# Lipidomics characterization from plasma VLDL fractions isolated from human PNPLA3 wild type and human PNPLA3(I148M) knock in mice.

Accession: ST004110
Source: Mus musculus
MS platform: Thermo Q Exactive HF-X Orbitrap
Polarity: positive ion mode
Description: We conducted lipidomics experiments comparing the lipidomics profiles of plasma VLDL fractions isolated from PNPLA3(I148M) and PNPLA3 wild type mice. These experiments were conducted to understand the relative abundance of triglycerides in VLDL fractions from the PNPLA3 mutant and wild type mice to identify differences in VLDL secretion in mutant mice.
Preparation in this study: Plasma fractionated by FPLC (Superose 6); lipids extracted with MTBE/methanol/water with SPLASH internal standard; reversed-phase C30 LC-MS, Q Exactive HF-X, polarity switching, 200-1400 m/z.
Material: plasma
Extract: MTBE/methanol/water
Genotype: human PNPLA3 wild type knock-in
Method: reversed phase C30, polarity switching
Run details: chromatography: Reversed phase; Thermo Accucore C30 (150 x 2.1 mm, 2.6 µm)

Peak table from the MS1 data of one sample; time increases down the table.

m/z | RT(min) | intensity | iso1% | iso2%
735.638 | 21.48 | 1.9e5 | - | -
221.101 | 21.48 | 1.9e5 | - | -
990.867 | 21.48 | 1.9e5 | - | -
221.176 | 21.48 | 1.8e5 | - | -
814.715 | 21.48 | 1.8e5 | - | -
584.474 | 21.48 | 1.6e5 | - | -
480.391 | 21.48 | 1.5e5 | - | -
667.663 | 21.48 | 1.4e5 | - | -
938.819 | 21.48 | 1.4e5 | - | -
644.495 | 21.48 | 1.4e5 | - | -
415.303 | 21.50 | 2.7e5 | - | -
369.298 | 21.50 | 1.8e5 | - | -
385.293 | 21.50 | 1.7e5 | - | -
202.144 | 21.50 | 1.5e5 | - | -
267.144 | 21.50 | 1.5e5 | - | -
365.192 | 21.50 | 1.5e5 | - | -
272.186 | 21.50 | 1.5e5 | - | -
263.187 | 21.50 | 1.3e5 | - | -
229.105 | 21.50 | 1.2e5 | - | -
770.690 | 21.51 | 2.1e5 | - | -
220.106 | 21.51 | 1.8e5 | - | -
740.702 | 21.51 | 1.6e5 | - | -
960.843 | 21.51 | 1.5e5 | - | -
365.136 | 21.53 | 2.8e5 | - | -
686.440 | 21.53 | 2.0e5 | - | -
979.852 | 21.53 | 1.8e5 | - | -
740.579 | 21.53 | 1.7e5 | - | -
372.280 | 21.53 | 1.7e5 | - | -
227.070 | 21.53 | 1.6e5 | - | -
815.715 | 21.53 | 1.6e5 | - | -
787.687 | 21.53 | 1.5e5 | - | -
691.613 | 21.53 | 1.3e5 | - | -
214.217 | 21.54 | 2.5e5 | - | -
705.591 | 21.54 | 2.2e5 | - | -
311.256 | 21.54 | 1.6e5 | - | -
645.666 | 21.56 | 1.8e5 | - | -
301.162 | 21.56 | 1.7e5 | - | -
278.269 | 21.56 | 1.5e5 | - | -
283.187 | 21.56 | 1.5e5 | - | -
209.165 | 21.57 | 1.5e5 | - | -
343.246 | 21.59 | 1.6e5 | - | -
968.885 | 21.60 | 2.6e5 | - | -
313.996 | 21.60 | 2.1e5 | - | -
453.325 | 21.60 | 1.8e5 | - | -
211.144 | 21.60 | 1.6e5 | - | -
923.747 | 21.62 | 4.6e5 | - | -
409.255 | 21.62 | 3.5e5 | - | -
748.524 | 21.62 | 3.2e5 | - | -
340.332 | 21.62 | 2.3e5 | - | -
270.142 | 21.62 | 2.1e5 | - | -
765.720 | 21.62 | 2.1e5 | - | -
263.082 | 21.62 | 2.0e5 | - | -
453.398 | 21.62 | 1.5e5 | - | -
271.177 | 21.62 | 1.5e5 | - | -
224.782 | 21.63 | 4.3e5 | - | -
225.706 | 21.63 | 3.5e5 | - | -
241.129 | 21.63 | 3.2e5 | - | -
225.950 | 21.63 | 3.1e5 | - | -
248.187 | 21.63 | 2.1e5 | - | -
341.229 | 21.63 | 1.6e5 | - | -
958.844 | 21.65 | 3.4e5 | - | -
248.135 | 21.65 | 3.2e5 | - | -
665.600 | 21.65 | 2.9e5 | - | -
225.957 | 21.65 | 2.5e5 | - | -
533.541 | 21.65 | 2.4e5 | - | -
263.149 | 21.65 | 2.2e5 | - | -
268.140 | 21.65 | 2.0e5 | - | -
496.385 | 21.65 | 1.7e5 | - | -
995.801 | 21.66 | 3.9e5 | - | -
421.352 | 21.66 | 2.9e5 | - | -
430.364 | 21.66 | 2.5e5 | - | -
295.213 | 21.66 | 2.1e5 | - | -
341.157 | 21.66 | 2.1e5 | - | -
432.281 | 21.66 | 2.0e5 | - | -
301.126 | 21.66 | 1.9e5 | - | -
329.157 | 21.66 | 1.9e5 | - | -
222.135 | 21.66 | 1.7e5 | - | -
257.124 | 21.67 | 4.6e5 | - | -
785.688 | 21.67 | 4.0e5 | - | -
272.155 | 21.67 | 3.7e5 | - | -
752.521 | 21.67 | 2.9e5 | - | -
717.614 | 21.67 | 2.8e5 | - | -
243.157 | 21.67 | 2.7e5 | - | -
248.124 | 21.67 | 2.4e5 | - | -
245.161 | 21.67 | 2.2e5 | - | -
719.651 | 21.67 | 2.2e5 | - | -
311.183 | 21.67 | 2.1e5 | - | -
254.161 | 21.67 | 1.9e5 | - | -
505.510 | 21.69 | 3.0e5 | - | -
452.358 | 21.69 | 2.4e5 | - | -
215.176 | 21.69 | 2.4e5 | - | -
325.162 | 21.69 | 2.4e5 | - | -
791.689 | 21.69 | 2.2e5 | - | -
255.145 | 21.69 | 2.0e5 | - | -
212.692 | 21.70 | 3.0e5 | - | -
288.253 | 21.70 | 2.6e5 | - | -
214.180 | 21.70 | 2.4e5 | - | -
364.305 | 21.70 | 2.4e5 | - | -
267.144 | 21.70 | 2.3e5 | - | -
212.943 | 21.70 | 2.1e5 | - | -
335.219 | 21.70 | 1.8e5 | - | -
329.194 | 21.72 | 2.0e5 | - | -
717.724 | 21.72 | 1.8e5 | - | -
288.130 | 21.72 | 1.5e5 | - | -
216.146 | 21.73 | 1.4e5 | - | -
229.191 | 21.73 | 1.3e5 | - | -
714.619 | 21.75 | 4.3e5 | - | -
540.448 | 21.75 | 2.8e5 | - | -
213.087 | 21.75 | 2.2e5 | - | -
571.462 | 21.75 | 2.2e5 | - | -
551.504 | 21.75 | 2.2e5 | - | -
1023.831 | 21.75 | 1.9e5 | - | -
212.176 | 21.75 | 1.8e5 | - | -
261.196 | 21.75 | 1.8e5 | - | -
341.112 | 21.75 | 1.8e5 | - | -
291.254 | 21.75 | 1.6e5 | - | -
240.153 | 21.75 | 1.3e5 | - | -
895.810 | 21.76 | 3.8e5 | - | -
308.243 | 21.76 | 2.1e5 | - | -
923.746 | 21.76 | 1.7e5 | - | -
325.198 | 21.76 | 1.7e5 | - | -
335.978 | 21.76 | 1.4e5 | - | -
365.192 | 21.78 | 1.6e5 | - | -
408.332 | 21.79 | 1.7e5 | - | -
453.325 | 21.81 | 1.8e5 | - | -
339.177 | 21.81 | 1.4e5 | - | -
407.335 | 21.81 | 1.4e5 | - | -
240.145 | 21.82 | 1.7e5 | - | -
673.697 | 21.82 | 1.6e5 | - | -
257.136 | 21.82 | 1.2e5 | - | -
215.079 | 21.84 | 4.5e5 | - | -
204.124 | 21.84 | 1.6e5 | - | -
561.572 | 21.84 | 1.5e5 | - | -
745.756 | 21.84 | 1.4e5 | - | -
320.256 | 21.85 | 2.1e5 | - | -
686.440 | 21.85 | 2.0e5 | - | -
271.177 | 21.85 | 1.2e5 | - | -
757.693 | 21.85 | 1.2e5 | - | -
839.791 | 21.87 | 1.7e5 | - | -
453.398 | 21.87 | 1.7e5 | - | -
477.479 | 21.87 | 1.6e5 | - | -
278.269 | 21.87 | 1.5e5 | - | -
895.774 | 21.88 | 2.9e5 | 72 | -
589.603 | 21.88 | 1.5e5 | - | -
240.153 | 21.88 | 1.2e5 | - | -
709.614 | 21.89 | 4.8e5 | - | -
739.573 | 21.89 | 3.8e5 | - | -
344.176 | 21.89 | 3.5e5 | - | -
989.863 | 21.89 | 2.6e5 | - | -
240.108 | 21.89 | 1.8e5 | - | -
381.340 | 21.89 | 1.7e5 | - | -
343.246 | 21.89 | 1.7e5 | - | -
248.112 | 21.89 | 1.6e5 | - | -
942.850 | 21.89 | 1.6e5 | - | -
689.644 | 21.89 | 1.3e5 | - | -
978.850 | 21.91 | 2.2e5 | - | -
1071.940 | 21.91 | 1.9e5 | - | -
321.264 | 21.91 | 1.8e5 | - | -
210.085 | 21.91 | 1.6e5 | - | -
706.595 | 21.91 | 1.3e5 | - | -
341.230 | 21.91 | 1.2e5 | - | -
294.155 | 21.92 | 2.1e5 | - | -
385.293 | 21.92 | 2.0e5 | - | -
288.253 | 21.92 | 1.9e5 | - | -
325.260 | 21.92 | 1.8e5 | - | -
268.140 | 21.92 | 1.4e5 | - | -
335.219 | 21.92 | 1.3e5 | - | -
791.691 | 21.92 | 1.3e5 | - | -
647.628 | 21.92 | 1.2e5 | - | -
392.288 | 21.94 | 2.0e5 | - | -
918.845 | 21.95 | 2.7e5 | - | -
213.110 | 21.97 | 3.8e5 | - | -
675.659 | 21.97 | 1.6e5 | - | -
212.159 | 21.97 | 1.5e5 | - | -
952.834 | 21.98 | 2.7e5 | - | -
860.808 | 21.98 | 2.6e5 | - | -
204.160 | 21.98 | 2.0e5 | - | -
214.180 | 21.98 | 1.7e5 | - | -
591.565 | 21.98 | 1.3e5 | - | -
305.158 | 21.98 | 1.2e5 | - | -
242.125 | 21.98 | 1.2e5 | - | -
409.198 | 22.00 | 2.4e5 | - | -
440.314 | 22.00 | 1.7e5 | - | -
372.280 | 22.00 | 1.7e5 | - | -
1070.059 | 22.00 | 1.5e5 | - | -
309.204 | 22.00 | 1.5e5 | - | -
364.306 | 22.00 | 1.3e5 | - | -
258.156 | 22.00 | 1.1e5 | - | -
834.793 | 22.01 | 3.9e5 | 57 | -
524.368 | 22.01 | 1.4e5 | - | -
279.157 | 22.01 | 1.4e5 | - | -
311.145 | 22.01 | 1.4e5 | - | -
252.109 | 22.01 | 1.2e5 | - | -
954.848 | 22.03 | 4.0e5 | 64 | -
935.804 | 22.03 | 3.3e5 | - | -
830.803 | 22.03 | 1.5e5 | - | -
466.376 | 22.04 | 1.8e5 | - | -
288.130 | 22.04 | 1.7e5 | - | -
689.693 | 22.04 | 1.3e5 | - | -
295.152 | 22.04 | 1.2e5 | - | -
1001.889 | 22.06 | 2.1e5 | - | -
406.329 | 22.07 | 4.4e5 | - | -
814.715 | 22.07 | 2.9e5 | - | -
390.298 | 22.07 | 2.8e5 | - | -
231.120 | 22.07 | 1.8e5 | - | -
393.298 | 22.07 | 1.4e5 | - | -
791.690 | 22.07 | 1.4e5 | - | -
549.482 | 22.07 | 1.4e5 | - | -
322.272 | 22.07 | 1.3e5 | - | -
354.285 | 22.07 | 1.3e5 | - | -
360.324 | 22.09 | 1.8e5 | - | -
547.289 | 22.09 | 1.6e5 | - | -
213.171 | 22.09 | 1.6e5 | - | -
475.394 | 22.09 | 1.5e5 | - | -
272.186 | 22.09 | 1.5e5 | - | -
453.398 | 22.09 | 1.3e5 | - | -
304.121 | 22.09 | 1.3e5 | - | -
207.085 | 22.10 | 3.0e5 | - | -
329.157 | 22.10 | 1.8e5 | - | -
406.293 | 22.13 | 2.4e5 | - | -
600.469 | 22.13 | 1.7e5 | - | -
277.202 | 22.13 | 1.6e5 | - | -
701.730 | 22.13 | 1.4e5 | - | -
209.165 | 22.13 | 1.4e5 | - | -
264.181 | 22.13 | 1.3e5 | - | -
238.116 | 22.13 | 1.2e5 | - | -
759.673 | 22.15 | 3.5e5 | - | -
369.298 | 22.15 | 2.4e5 | - | -
420.332 | 22.15 | 1.6e5 | - | -
240.108 | 22.15 | 1.5e5 | - | -
615.488 | 22.15 | 1.3e5 | - | -
309.154 | 22.15 | 1.2e5 | - | -
740.702 | 22.16 | 2.1e5 | - | -
496.385 | 22.16 | 1.8e5 | - | -
735.638 | 22.16 | 1.8e5 | - | -
257.136 | 22.16 | 1.7e5 | - | -
222.171 | 22.16 | 1.5e5 | - | -
327.301 | 22.16 | 1.1e5 | - | -
229.105 | 22.18 | 1.5e5 | - | -
769.693 | 22.18 | 1.4e5 | - | -
910.828 | 22.19 | 2.9e5 | - | -
212.176 | 22.19 | 1.7e5 | - | -
311.183 | 22.19 | 1.5e5 | - | -
444.186 | 22.19 | 1.1e5 | - | -
313.117 | 22.21 | 2.7e5 | - | -
210.085 | 22.21 | 1.8e5 | - | -
381.340 | 22.21 | 1.6e5 | - | -
335.219 | 22.21 | 1.6e5 | - | -
563.534 | 22.21 | 1.5e5 | - | -
1098.090 | 22.21 | 1.5e5 | - | -
325.198 | 22.21 | 1.4e5 | - | -
499.404 | 22.21 | 1.3e5 | - | -
409.312 | 22.22 | 3.6e5 | - | -
857.758 | 22.22 | 2.9e5 | 64 | -
765.720 | 22.22 | 2.3e5 | - | -
787.688 | 22.22 | 1.9e5 | - | -
425.287 | 22.22 | 1.9e5 | - | -
518.260 | 22.22 | 1.8e5 | - | -
739.704 | 22.22 | 1.8e5 | - | -
268.140 | 22.22 | 1.6e5 | - | -
409.372 | 22.22 | 1.5e5 | - | -
250.130 | 22.22 | 1.5e5 | - | -
761.671 | 22.23 | 2.8e5 | - | -
705.591 | 22.23 | 2.1e5 | - | -
311.256 | 22.23 | 1.9e5 | - | -
283.187 | 22.23 | 1.6e5 | - | -
263.111 | 22.26 | 1.3e5 | - | -
257.114 | 22.26 | 1.3e5 | - | -
264.181 | 22.26 | 1.3e5 | - | -
309.203 | 22.28 | 1.5e5 | - | -
271.176 | 22.28 | 1.5e5 | - | -
339.178 | 22.28 | 1.5e5 | - | -
918.849 | 22.30 | 3.2e5 | 71 | -
321.264 | 22.30 | 1.7e5 | - | -
225.207 | 22.30 | 1.5e5 | - | -
221.176 | 22.30 | 1.4e5 | - | -
341.230 | 22.30 | 1.4e5 | - | -
226.155 | 22.30 | 1.3e5 | - | -
399.308 | 22.31 | 4.5e5 | - | -
430.364 | 22.31 | 1.9e5 | - | -
278.160 | 22.31 | 1.6e5 | - | -
685.436 | 22.32 | 3.9e5 | - | -
266.173 | 22.32 | 3.1e5 | - | -
343.246 | 22.32 | 1.3e5 | - | -
322.272 | 22.34 | 1.7e5 | - | -
209.165 | 22.34 | 1.7e5 | - | -
212.139 | 22.34 | 1.7e5 | - | -
291.254 | 22.34 | 1.4e5 | - | -
241.070 | 22.34 | 1.2e5 | - | -
617.635 | 22.34 | 1.2e5 | - | -
892.834 | 22.36 | 4.7e5 | 65 | -
836.807 | 22.37 | 2.8e5 | 59 | -
875.755 | 22.37 | 2.2e5 | - | -
408.332 | 22.37 | 1.9e5 | - | -
267.157 | 22.37 | 1.8e5 | - | -
313.198 | 22.37 | 1.4e5 | - | -
285.192 | 22.37 | 1.4e5 | - | -
393.298 | 22.37 | 1.3e5 | - | -
888.839 | 22.38 | 3.3e5 | 66 | -
600.469 | 22.38 | 1.5e5 | - | -
1021.100 | 22.38 | 1.5e5 | - | -
993.068 | 22.38 | 1.3e5 | - | -
215.139 | 22.38 | 1.3e5 | - | -
444.324 | 22.40 | 2.6e5 | - | -
723.522 | 22.40 | 1.5e5 | - | -
745.756 | 22.40 | 1.4e5 | - | -
547.289 | 22.40 | 1.3e5 | - | -
958.881 | 22.41 | 3.8e5 | 82 | -
227.100 | 22.41 | 3.7e5 | - | -
286.134 | 22.41 | 1.3e5 | - | -
323.183 | 22.41 | 1.2e5 | - | -
866.819 | 22.43 | 3.7e5 | 53 | -
414.270 | 22.43 | 1.7e5 | - | -
339.250 | 22.43 | 1.2e5 | - | -
740.578 | 22.45 | 1.7e5 | - | -
830.710 | 22.45 | 1.6e5 | - | -
310.112 | 22.45 | 1.4e5 | - | -
801.495 | 22.46 | 1.5e5 | - | -
245.136 | 22.46 | 1.4e5 | - | -
730.658 | 22.46 | 1.3e5 | - | -
815.716 | 22.46 | 1.3e5 | - | -
533.541 | 22.47 | 1.7e5 | - | -
293.197 | 22.47 | 1.2e5 | - | -
295.152 | 22.47 | 1.2e5 | - | -
335.219 | 22.47 | 1.2e5 | - | -
224.781 | 22.49 | 1.6e5 | - | -
299.110 | 22.50 | 4.0e5 | - | -
232.165 | 22.50 | 1.8e5 | - | -
217.120 | 22.50 | 1.8e5 | - | -
372.280 | 22.50 | 1.7e5 | - | -
1127.125 | 22.50 | 1.7e5 | - | -
258.156 | 22.50 | 1.5e5 | - | -
216.146 | 22.50 | 1.5e5 | - | -
617.635 | 22.50 | 1.3e5 | - | -
421.365 | 22.50 | 1.3e5 | - | -
211.144 | 22.50 | 1.2e5 | - | -
964.866 | 22.50 | 1.2e5 | - | -
437.194 | 22.52 | 2.8e5 | - | -
725.688 | 22.52 | 2.3e5 | - | -
266.148 | 22.52 | 1.9e5 | - | -
335.978 | 22.52 | 1.7e5 | - | -
288.130 | 22.52 | 1.5e5 | - | -
477.478 | 22.52 | 1.4e5 | - | -
211.097 | 22.52 | 1.3e5 | - | -
368.316 | 22.52 | 1.1e5 | - | -
276.107 | 22.53 | 4.4e5 | - | -
265.127 | 22.53 | 2.3e5 | - | -
360.324 | 22.53 | 1.7e5 | - | -
735.638 | 22.53 | 1.7e5 | - | -
278.160 | 22.53 | 1.6e5 | - | -
275.147 | 22.53 | 1.5e5 | - | -
252.109 | 22.53 | 1.4e5 | - | -
293.208 | 22.53 | 1.1e5 | - | -
374.303 | 22.55 | 4.5e5 | - | -
483.272 | 22.55 | 2.2e5 | - | -
432.281 | 22.55 | 1.8e5 | - | -
331.209 | 22.55 | 1.7e5 | - | -
638.628 | 22.55 | 1.5e5 | - | -
829.799 | 22.55 | 1.5e5 | - | -
248.112 | 22.56 | 1.8e5 | - | -
450.378 | 22.56 | 1.3e5 | - | -
584.474 | 22.56 | 1.1e5 | - | -
221.101 | 22.58 | 2.4e5 | - | -
251.125 | 22.58 | 1.4e5 | - | -
365.155 | 22.58 | 1.4e5 | - | -
276.119 | 22.59 | 2.1e5 | - | -
204.124 | 22.59 | 2.1e5 | - | -
229.105 | 22.59 | 1.7e5 | - | -
798.720 | 22.59 | 1.7e5 | - | -
730.659 | 22.59 | 1.6e5 | - | -
791.690 | 22.59 | 1.6e5 | - | -
549.482 | 22.59 | 1.5e5 | - | -
969.889 | 22.59 | 1.4e5 | - | -
277.202 | 22.59 | 1.4e5 | - | -
770.689 | 22.61 | 2.9e5 | - | -
237.133 | 22.61 | 2.5e5 | - | -
938.856 | 22.61 | 2.4e5 | 94 | -
356.285 | 22.61 | 2.0e5 | - | -
524.368 | 22.61 | 1.8e5 | - | -
212.176 | 22.61 | 1.7e5 | - | -
225.207 | 22.61 | 1.6e5 | - | -
327.178 | 22.61 | 1.6e5 | - | -
293.197 | 22.61 | 1.5e5 | - | -
264.181 | 22.61 | 1.3e5 | - | -
325.260 | 22.61 | 1.2e5 | - | -
740.577 | 22.62 | 2.1e5 | - | -
304.121 | 22.62 | 1.7e5 | - | -
263.112 | 22.62 | 1.6e5 | - | -
339.178 | 22.62 | 1.6e5 | - | -
775.695 | 22.62 | 1.5e5 | - | -
212.159 | 22.62 | 1.3e5 | - | -
287.147 | 22.64 | 2.5e5 | - | -
766.718 | 22.64 | 2.4e5 | - | -
249.156 | 22.64 | 1.8e5 | - | -
261.196 | 22.64 | 1.6e5 | - | -
354.285 | 22.64 | 1.4e5 | - | -
231.120 | 22.65 | 1.8e5 | - | -
291.254 | 22.65 | 1.8e5 | - | -
257.136 | 22.65 | 1.6e5 | - | -
443.183 | 22.67 | 4.1e5 | - | -
